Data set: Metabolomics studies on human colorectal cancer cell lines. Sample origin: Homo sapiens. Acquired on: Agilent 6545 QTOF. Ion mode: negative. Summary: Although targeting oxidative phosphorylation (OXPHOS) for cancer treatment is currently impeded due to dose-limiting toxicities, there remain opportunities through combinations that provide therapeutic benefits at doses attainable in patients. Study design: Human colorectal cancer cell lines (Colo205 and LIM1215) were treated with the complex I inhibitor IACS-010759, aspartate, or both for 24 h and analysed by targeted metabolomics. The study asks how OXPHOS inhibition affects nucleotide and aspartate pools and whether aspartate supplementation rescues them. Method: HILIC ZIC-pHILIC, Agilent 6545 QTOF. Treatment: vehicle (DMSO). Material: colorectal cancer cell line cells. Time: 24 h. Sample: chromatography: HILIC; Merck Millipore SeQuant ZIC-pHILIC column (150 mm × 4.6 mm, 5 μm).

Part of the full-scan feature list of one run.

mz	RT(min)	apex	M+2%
138.019	13.79	2.4e3	-
189.032	13.80	2.7e3	-
331.001	13.81	2.3e3	-
352.098	13.82	7.6e3	-
294.903	13.82	2.6e3	-
373.082	13.85	2.4e3	-
372.098	13.85	2.3e3	-
247.453	13.86	2.4e3	-
174.971	13.88	2.8e3	-
188.956	13.90	3.1e3	-
238.127	13.92	2.6e3	-
418.099	13.93	3.4e3	-
159.066	13.95	2.1e3	-
331.001	13.97	3.3e3	-
494.995	13.97	2.7e3	-
247.445	13.97	2.5e3	-
380.862	13.97	2.2e3	-
326.031	13.98	3.7e3	-
416.112	13.98	3.2e3	-
430.973	13.99	2.5e3	-
352.098	14.00	6.0e3	-
204.913	14.00	3.9e3	-
201.050	14.01	2.6e3	-
235.025	14.01	2.1e3	-
122.099	14.02	1.1e4	-
231.005	14.02	4.1e3	-
244.906	14.02	2.5e3	-
281.002	14.03	3.8e3	-
156.065	14.03	3.6e3	-
245.042	14.03	2.1e3	-
255.132	14.05	5.6e3	-
149.060	14.05	5.6e3	-
444.996	14.05	3.5e3	-
394.998	14.06	4.2e3	-
138.000	14.06	2.4e3	-
81.046	14.06	2.3e3	-
373.083	14.07	3.0e3	-
290.036	14.08	5.0e3	-
255.152	14.08	3.0e3	-
290.057	14.08	2.7e3	-
311.188	14.10	2.4e3	-
156.944	14.15	2.2e3	-
416.112	14.17	3.0e3	-
808.118	14.18	3.0e3	-
96.989	14.18	2.6e3	-
330.980	14.19	5.6e3	-
253.117	14.20	4.1e3	-
253.135	14.20	2.4e3	-
174.959	14.21	4.0e3	-
222.043	14.21	2.5e3	-
212.041	14.23	4.9e3	-
212.023	14.26	9.1e3	-
562.899	14.26	4.9e3	-
177.041	14.28	5.6e3	-
154.049	14.28	3.3e3	-
394.999	14.29	4.4e3	-
1005.009	14.29	2.3e3	-
177.056	14.30	2.8e3	-
161.057	14.30	2.4e3	-
205.100	14.34	8.6e3	-
189.033	14.34	3.0e3	-
373.083	14.35	2.9e3	-
199.033	14.36	2.5e3	-
252.104	14.37	2.1e3	-
174.957	14.38	3.5e3	-
189.031	14.38	3.0e3	-
116.929	14.38	2.6e3	-
260.013	14.38	2.6e3	-
325.984	14.38	2.3e3	-
394.998	14.41	4.3e3	-
206.085	14.41	2.1e3	-
594.989	14.41	2.1e3	-
560.899	14.42	1.1e4	-
251.120	14.42	7.4e3	-
96.979	14.44	5.6e3	-
162.041	14.44	3.9e3	-
162.057	14.44	2.1e3	-
242.103	14.44	2.1e3	-
96.989	14.45	3.8e3	-
281.003	14.45	3.2e3	-
245.004	14.45	2.2e3	-
288.021	14.46	4.0e3	-
344.999	14.46	3.5e3	-
177.040	14.46	3.1e3	-
189.034	14.51	3.0e3	-
416.112	14.54	3.0e3	-
288.075	14.55	4.5e3	-
444.997	14.55	3.1e3	-
290.087	14.56	2.6e3	-
603.986	14.57	2.1e3	-
96.990	14.60	2.8e3	-
75.009	14.61	3.8e3	-
373.084	14.61	2.5e3	-
334.991	14.62	7.4e3	-
243.062	14.62	3.4e3	-
317.002	14.62	3.2e3	-
331.002	14.64	2.5e3	-
581.959	14.64	2.2e3	-
239.022	14.65	7.8e3	-
335.012	14.65	3.9e3	-
137.034	14.68	3.4e3	-
386.972	14.68	2.3e3	-
129.019	14.69	4.7e3	-
238.007	14.69	4.4e3	-
308.012	14.69	3.6e3	-
117.019	14.69	3.3e3	-
238.025	14.69	2.7e3	-
240.005	14.69	2.2e3	-
316.981	14.70	6.6e3	-
308.995	14.70	5.7e3	-
174.957	14.71	5.6e3	-
309.016	14.71	2.9e3	-
247.449	14.71	2.5e3	-
303.058	14.73	3.0e3	-
603.989	14.73	2.4e3	-
218.022	14.74	2.7e3	-
140.072	14.77	3.3e3	-
394.997	14.78	4.4e3	-
427.086	14.78	2.9e3	-
202.066	14.79	7.5e3	-
421.078	14.80	3.9e3	-
129.034	14.80	2.5e3	-
242.059	14.80	2.5e3	-
405.104	14.81	6.0e3	-
242.041	14.81	4.7e3	-
85.030	14.81	3.4e3	-
405.128	14.81	3.3e3	-
356.033	14.82	4.1e3	-
572.080	14.82	3.8e3	-
265.044	14.82	3.0e3	-
163.040	14.83	6.1e3	-
124.015	14.83	3.9e3	-
203.053	14.83	2.5e3	-
174.955	14.85	6.3e3	-
171.003	14.85	5.8e3	-
399.096	14.86	6.4e3	-
399.119	14.86	3.9e3	-
305.045	14.86	3.6e3	-
93.034	14.86	2.9e3	-
432.010	14.86	2.5e3	-
336.049	14.86	2.2e3	-
341.171	14.87	5.2e3	-
326.058	14.87	3.4e3	-
163.056	14.87	3.1e3	-
151.061	14.87	2.6e3	-
305.065	14.87	2.3e3	-
363.153	14.87	2.3e3	-
391.153	14.87	2.1e3	-
166.028	14.88	4.7e3	-
182.071	14.88	3.9e3	-
341.193	14.88	2.7e3	-
544.226	14.88	2.3e3	-
304.079	14.88	2.2e3	-
419.007	14.88	2.2e3	-
78.960	14.89	5.0e3	-
222.098	14.89	4.0e3	-
148.040	14.89	3.6e3	-
335.070	14.89	3.5e3	-
81.046	14.89	2.4e3	-
222.116	14.89	2.3e3	-
171.004	14.90	6.8e3	-
182.032	14.90	5.0e3	-
152.996	14.90	3.3e3	-
348.093	14.90	3.2e3	-
247.067	14.90	2.4e3	-
61.003	14.90	2.1e3	-
115.004	14.91	5.5e3	-
60.994	14.91	4.2e3	-
166.013	14.92	8.0e3	-
335.049	14.92	6.6e3	-
246.065	14.92	6.2e3	-
101.036	14.92	4.6e3	-
247.048	14.92	3.7e3	-
192.030	14.94	3.0e3	-
140.086	14.94	2.3e3	-
283.078	14.97	2.7e3	-
239.158	14.98	3.1e3	-
562.899	14.99	4.9e3	-
115.016	14.99	2.7e3	-
232.094	15.00	2.7e3	-
252.065	15.01	3.2e3	-
73.030	15.01	2.6e3	-
239.160	15.03	3.3e3	-
331.001	15.03	2.6e3	-
245.114	15.06	2.9e3	-
161.046	15.06	2.7e3	-
189.076	15.06	2.1e3	-
161.049	15.07	2.5e3	-
174.957	15.08	9.4e3	-
394.997	15.08	4.1e3	-
211.001	15.08	3.9e3	-
235.972	15.08	3.3e3	-
235.954	15.09	6.4e3	-
239.158	15.14	3.1e3	-
252.062	15.14	3.0e3	-
112.015	15.15	2.6e3	-
234.923	15.16	3.8e3	-
126.919	15.17	1.0e4	-
164.054	15.18	4.4e3	-
166.070	15.18	3.4e3	-
544.993	15.18	2.7e3	-
434.097	15.18	2.2e3	-
139.999	15.18	2.1e3	-
444.996	15.19	2.9e3	-
164.038	15.22	8.4e3	-
136.951	15.22	7.9e3	-
156.948	15.22	4.1e3	-
353.100	15.22	3.3e3	-
189.033	15.22	3.1e3	-
494.993	15.22	2.8e3	-
214.072	15.23	8.2e3	-
411.090	15.23	4.0e3	-
250.976	15.24	2.1e3	-
336.919	15.25	2.4e3	-
163.024	15.26	3.4e3	-
338.003	15.26	3.4e3	-
294.902	15.26	3.3e3	-
435.107	15.27	3.9e3	-
292.891	15.28	9.4e3	-
310.902	15.28	6.2e3	24
155.962	15.28	3.1e3	-
326.054	15.28	2.5e3	-
313.952	15.30	5.6e3	-
292.911	15.30	5.1e3	-
326.031	15.30	3.9e3	-
120.053	15.31	5.6e3	-
127.026	15.31	3.9e3	-
228.932	15.31	3.0e3	-
204.913	15.31	2.9e3	-
147.044	15.31	2.3e3	-
155.947	15.32	6.6e3	-
122.968	15.33	6.1e3	-
418.099	15.33	4.0e3	-
353.079	15.34	6.7e3	-
189.048	15.34	2.1e3	-
173.974	15.35	7.9e3	-
380.861	15.35	2.8e3	-
242.051	15.35	2.4e3	-
258.940	15.36	3.7e3	-
406.902	15.36	2.5e3	-
102.056	15.38	2.4e3	-
391.907	15.38	2.2e3	-
269.013	15.38	2.1e3	-
361.005	15.39	3.2e3	-
234.943	15.39	2.3e3	-
165.056	15.40	1.0e4	-
280.103	15.40	2.8e3	-
314.930	15.40	2.4e3	-
358.879	15.40	2.1e3	-
89.024	15.41	5.6e3	-
188.939	15.41	5.5e3	-
96.989	15.41	3.3e3	-
71.014	15.41	3.1e3	-
336.898	15.42	5.1e3	-
310.923	15.42	2.9e3	-
331.000	15.42	2.7e3	-
122.982	15.44	3.7e3	-
188.955	15.44	3.0e3	-
235.025	15.44	2.3e3	-
92.026	15.44	2.3e3	-
60.010	15.45	4.2e3	-
189.036	15.47	2.7e3	-
143.035	15.47	2.6e3	-
233.943	15.48	3.3e3	-
113.024	15.48	2.2e3	-
281.002	15.49	3.0e3	-
364.911	15.50	2.4e3	-
290.088	15.51	6.8e3	-
168.851	15.52	5.4e3	-
477.728	15.52	2.6e3	-
120.053	15.53	5.4e3	-
216.036	15.53	5.2e3	-
290.906	15.53	2.5e3	-
288.927	15.54	9.0e3	-
418.098	15.54	4.0e3	-
174.844	15.54	2.9e3	-
89.036	15.54	2.9e3	-
336.918	15.54	2.6e3	-
288.994	15.56	3.4e3	-
290.107	15.56	3.3e3	-
170.848	15.57	7.1e3	-
172.846	15.57	6.5e3	-
664.115	15.57	4.0e3	-
383.051	15.58	6.6e3	-
483.733	15.58	2.2e3	-
209.934	15.59	1.0e4	-
179.056	15.59	8.5e3	-
283.030	15.59	4.5e3	-
179.072	15.59	4.3e3	-
344.999	15.59	3.5e3	-
608.100	15.59	2.2e3	-
168.836	15.60	1.0e4	-
174.828	15.60	6.5e3	-
268.900	15.60	3.3e3	-
789.088	15.60	2.9e3	-
309.101	15.61	5.3e3	-
194.906	15.61	3.8e3	-
212.930	15.61	3.0e3	-
283.049	15.61	2.7e3	-
216.053	15.61	2.6e3	-
181.006	15.61	2.3e3	-
810.068	15.62	4.2e3	-
191.067	15.62	3.7e3	-
121.030	15.62	2.8e3	-
312.926	15.62	2.8e3	-
494.992	15.62	2.8e3	-
218.033	15.62	2.2e3	-
258.921	15.63	9.8e3	-
788.086	15.63	8.3e3	-
87.009	15.63	3.9e3	-
205.034	15.63	2.4e3	-
87.020	15.63	2.1e3	-
214.089	15.65	3.8e3	-
361.029	15.65	2.9e3	-
526.038	15.66	3.7e3	-
252.998	15.66	3.4e3	-
314.904	15.66	2.9e3	-
189.034	15.66	2.6e3	-
361.006	15.67	5.8e3	-
253.017	15.67	4.4e3	-
134.881	15.67	4.3e3	-
118.900	15.67	3.5e3	-
199.804	15.67	3.4e3	-
526.065	15.67	2.9e3	-
137.987	15.68	1.0e4	-
434.098	15.68	6.2e3	-
258.940	15.68	5.5e3	-
257.937	15.68	4.7e3	-
257.819	15.68	3.8e3	-
164.051	15.68	2.4e3	-
260.979	15.68	2.4e3	-
136.877	15.68	2.4e3	-
311.167	15.69	7.5e3	-
195.811	15.69	6.3e3	-
94.925	15.69	5.4e3	-
92.940	15.69	3.9e3	-
255.821	15.69	3.6e3	-
311.188	15.69	3.6e3	-
462.091	15.69	2.9e3	-
297.152	15.69	2.8e3	-
160.842	15.69	2.5e3	-
652.083	15.69	2.4e3	-
258.980	15.69	2.4e3	-
265.147	15.69	2.3e3	-
617.099	15.69	2.1e3	-
767.108	15.70	1.1e4	-
330.918	15.70	3.9e3	-
344.063	15.70	3.7e3	-
167.836	15.70	2.9e3	-
259.933	15.70	2.5e3	-
309.122	15.70	2.4e3	-
499.147	15.70	2.3e3	-
78.930	15.71	8.7e3	-
92.928	15.71	7.5e3	-
169.834	15.71	3.3e3	-
94.938	15.71	3.2e3	-
307.059	15.71	2.6e3	-
258.983	15.71	2.5e3	-
483.734	15.71	2.2e3	-
461.972	15.71	2.2e3	-
251.029	15.71	2.1e3	-
197.808	15.72	6.6e3	-
344.040	15.72	5.8e3	-
197.824	15.72	3.8e3	-
426.076	15.72	3.0e3	-
528.003	15.72	3.0e3	-
139.015	15.72	2.8e3	-
332.858	15.72	2.6e3	-
335.038	15.72	2.4e3	-
528.032	15.72	2.1e3	-
132.868	15.74	9.8e3	-
406.019	15.74	5.8e3	-
138.001	15.74	4.9e3	-
425.034	15.74	4.5e3	-
132.882	15.74	4.3e3	-
238.978	15.74	3.9e3	-
195.828	15.74	2.7e3	-
306.097	15.74	2.7e3	-
332.914	15.74	2.2e3	-
715.098	15.75	6.7e3	-
342.024	15.75	5.3e3	-
171.012	15.75	4.5e3	-
342.046	15.75	3.5e3	-
391.092	15.75	3.0e3	-
597.996	15.75	2.7e3	-
239.157	15.75	2.6e3	-
329.115	15.75	2.4e3	-
469.952	15.75	2.1e3	-
693.116	15.76	9.0e3	-
170.997	15.76	9.0e3	-
450.028	15.76	4.7e3	-
312.908	15.76	4.6e3	-
404.036	15.76	4.2e3	-
254.881	15.76	3.5e3	-
318.075	15.76	2.6e3	-
330.860	15.76	2.2e3	-
425.057	15.76	2.2e3	-
404.013	15.77	8.7e3	-
436.086	15.77	7.9e3	-
208.025	15.77	3.3e3	-
